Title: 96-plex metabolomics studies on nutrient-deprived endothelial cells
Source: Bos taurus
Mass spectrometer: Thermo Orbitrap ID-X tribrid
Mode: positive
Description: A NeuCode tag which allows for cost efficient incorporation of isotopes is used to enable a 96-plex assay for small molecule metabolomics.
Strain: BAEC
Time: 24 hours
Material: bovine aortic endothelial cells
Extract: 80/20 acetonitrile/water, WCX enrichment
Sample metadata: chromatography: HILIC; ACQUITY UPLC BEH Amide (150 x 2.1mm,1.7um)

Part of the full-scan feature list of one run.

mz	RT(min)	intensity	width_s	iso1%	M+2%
257.218	12.93	1.7e6	5	-	-
255.206	12.93	1.3e6	5	-	-
258.726	12.93	1.2e6	4	10	-
259.302	12.96	1.2e6	5	-	-
259.302	12.99	1.8e7	4	44	-
260.308	12.99	1.1e7	5	-	-
256.278	12.99	7.3e6	5	23	-
253.262	12.99	5.2e6	5	28	-
254.268	12.99	4.0e6	4	22	-
258.296	12.99	3.5e6	4	10	-
253.259	12.99	2.4e6	5	30	-
256.272	12.99	1.4e6	4	27	-
258.285	12.99	1.1e6	4	21	-
260.303	13.01	7.6e6	5	-	-
258.799	13.01	6.7e6	5	-	-
259.288	13.01	2.8e6	4	-	-
259.800	13.01	2.3e6	4	-	-
254.265	13.01	1.1e6	3	30	-
249.767	13.03	6.6e6	4	30	-
250.269	13.03	6.4e6	4	31	-
251.789	13.03	2.4e6	4	23	-
249.264	13.03	1.5e6	4	-	-
254.248	13.04	1.8e6	6	15	6
283.276	13.06	7.5e6	6	15	5
257.287	13.08	6.9e6	5	35	-
256.275	13.08	5.8e6	4	25	-
258.287	13.08	4.6e6	5	22	-
259.293	13.08	3.3e6	4	30	-
284.280	13.08	1.4e6	4	25	-
255.271	13.10	6.2e6	6	21	-
255.274	13.10	4.0e6	6	32	-
255.269	13.10	3.5e6	6	25	-
253.771	13.10	2.3e6	5	28	-
255.773	13.10	2.0e6	5	-	-
257.281	13.10	1.3e6	5	-	-
258.300	13.17	1.6e6	3	-	-
258.801	13.17	1.4e6	4	25	70
259.304	13.17	1.4e6	4	26	-
254.297	13.18	4.9e6	5	27	-
252.787	13.18	4.0e6	5	25	-
251.788	13.18	3.1e6	5	30	-
250.778	13.18	2.6e6	5	28	-
253.791	13.18	2.6e6	4	26	-
249.771	13.18	2.6e6	5	24	-
259.293	13.18	2.4e6	7	23	-
254.794	13.18	2.4e6	5	22	-
252.784	13.18	2.3e6	5	43	-
256.277	13.18	2.0e6	4	-	-
257.788	13.18	1.7e6	3	27	-
251.781	13.18	1.3e6	5	49	-
250.775	13.18	1.2e6	6	48	-
249.769	13.20	5.6e6	5	15	-
255.245	13.20	3.6e6	6	13	-
256.275	13.20	3.1e6	5	-	-
250.772	13.20	2.3e6	5	18	-
251.778	13.20	2.2e6	5	29	-
258.786	13.20	1.8e6	4	-	-
259.792	13.20	1.7e6	4	38	-
250.270	13.20	1.6e6	4	12	9
260.302	13.20	1.6e6	4	-	-
256.773	13.20	1.5e6	4	24	-
282.219	13.24	1.4e7	8	30	-
284.218	13.24	1.5e6	8	4	-
254.803	13.31	2.1e6	6	23	-
258.204	13.37	1.5e6	6	27	-
286.699	13.37	4.2e6	6	-	-
286.188	13.37	3.3e6	6	-	-
284.679	13.37	3.2e6	6	-	-
285.189	13.37	1.8e6	6	6	-
254.248	13.39	3.6e6	9	-	-
284.280	13.39	1.2e6	10	-	-
258.335	15.96	1.4e6	11	-	-
254.210	15.99	1.1e6	5	-	-
259.341	16.01	1.7e6	11	11	-
256.222	16.12	1.2e6	6	-	-
232.301	16.15	4.2e6	11	-	-
254.215	16.17	1.3e6	6	-	-
234.295	16.18	1.8e6	11	4	-
231.285	16.21	1.3e6	9	9	2
232.313	16.28	9.3e6	11	-	-
231.297	16.31	1.7e6	11	-	-
254.215	16.33	1.7e6	8	23	-
254.210	16.35	2.2e6	16	14	-
256.222	16.35	1.8e6	13	15	-
251.200	16.35	1.1e6	17	15	18
254.215	16.38	1.8e6	16	-	-
296.345	16.52	1.7e6	8	-	-
298.356	16.54	1.9e6	9	-	-
297.351	16.65	1.2e6	6	-	-
254.983	16.98	2.4e6	9	6	-
299.362	17.01	2.7e6	8	-	-
300.368	17.01	2.4e6	9	-	-
303.401	17.59	3.5e6	9	-	-
301.253	17.95	1.3e6	6	8	-
298.250	17.98	8.9e6	9	9	33
299.256	17.98	3.4e6	9	8	1
297.254	17.98	2.2e6	9	7	36
302.294	17.98	1.2e6	8	-	-
247.236	17.98	1.5e6	5	-	-
247.236	18.11	3.4e6	5	-	-
